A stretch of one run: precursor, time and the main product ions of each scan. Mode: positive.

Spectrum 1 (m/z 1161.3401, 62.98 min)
strong (>30%): 1113.368 355.155 1112.706 429.079 1127.285
medium (5-30%): 430.036 431.102 341.042 281.052 505.123 356.147 1144.199 503.242 357.175

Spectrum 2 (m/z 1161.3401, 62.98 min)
strong (>30%): 1112.277 1126.272 429.103 355.026 356.029
medium (5-30%): 430.084 340.958 503.148 281.048 504.193 1143.994 1111.064 446.118 267.013

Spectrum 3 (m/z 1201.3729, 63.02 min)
strong (>30%): 1143.357 1142.239 1184.039 1184.942 1000.118 837.730 1118.102 1070.097 599.553
medium (5-30%): 929.364 1155.914 847.032 835.907 1051.784

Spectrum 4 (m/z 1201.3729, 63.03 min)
strong (>30%): 1183.181 1184.234 1140.997 1141.915 1169.961 837.877 752.662 835.784 756.570 807.715 806.630 1165.353 1031.720 295.185

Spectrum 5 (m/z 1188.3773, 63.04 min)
strong (>30%): 429.049 355.108 1112.246 430.084 356.053 1126.233 340.933 503.235 281.004
medium (5-30%): 504.182 445.066 446.141 342.079 1172.035

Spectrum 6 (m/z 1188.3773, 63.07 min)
strong (>30%): 429.055 355.018 503.088 1111.242 340.959
medium (5-30%): 445.205 281.091 1125.437 371.079 577.196 1171.027 1169.951 266.937 1128.202

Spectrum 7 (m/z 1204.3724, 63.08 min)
strong (>30%): 1186.050 1174.503 1144.328 1131.980 1186.974 1145.954 879.777 972.051 1118.620 953.389 1049.309
medium (5-30%): 1073.022 1004.030 809.860

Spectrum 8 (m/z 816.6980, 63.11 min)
strong (>30%): 184.006
medium (5-30%): 184.954 798.754 797.752 185.986
weak (<5%): 756.758 757.702

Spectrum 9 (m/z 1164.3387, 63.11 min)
strong (>30%): 1115.394 1129.399 431.075
medium (5-30%): 430.186 355.080 357.035 356.148 429.046 1114.779 505.144 1146.284 432.120 503.894 282.993

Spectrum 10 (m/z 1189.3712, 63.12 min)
strong (>30%): 355.083 429.105 1114.435 431.183 430.091 356.099 357.057 504.149 1173.163
medium (5-30%): 1128.295 1113.299 342.039 340.968 503.124

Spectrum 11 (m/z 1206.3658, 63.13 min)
strong (>30%): 1188.155 1146.911 1189.173 603.924 1146.170 1198.484 809.894 623.540 836.813 910.017 673.849
medium (5-30%): 1163.430 1157.389 1090.054

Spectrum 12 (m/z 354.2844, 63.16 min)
strong (>30%): 103.070 175.075 337.222
medium (5-30%): 336.383
weak (<5%): 266.964

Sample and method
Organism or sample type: Mus musculus
Mass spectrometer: LTQ Orbitrap Velos Pro
Time: 1 days
Method: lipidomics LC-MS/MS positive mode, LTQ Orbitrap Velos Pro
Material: lung
Data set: Mouse lung lipidomics response to a wild type infectious clone of H7N9 Influenza virus and mutants
Keywords: omics, lipidomics, H7N9
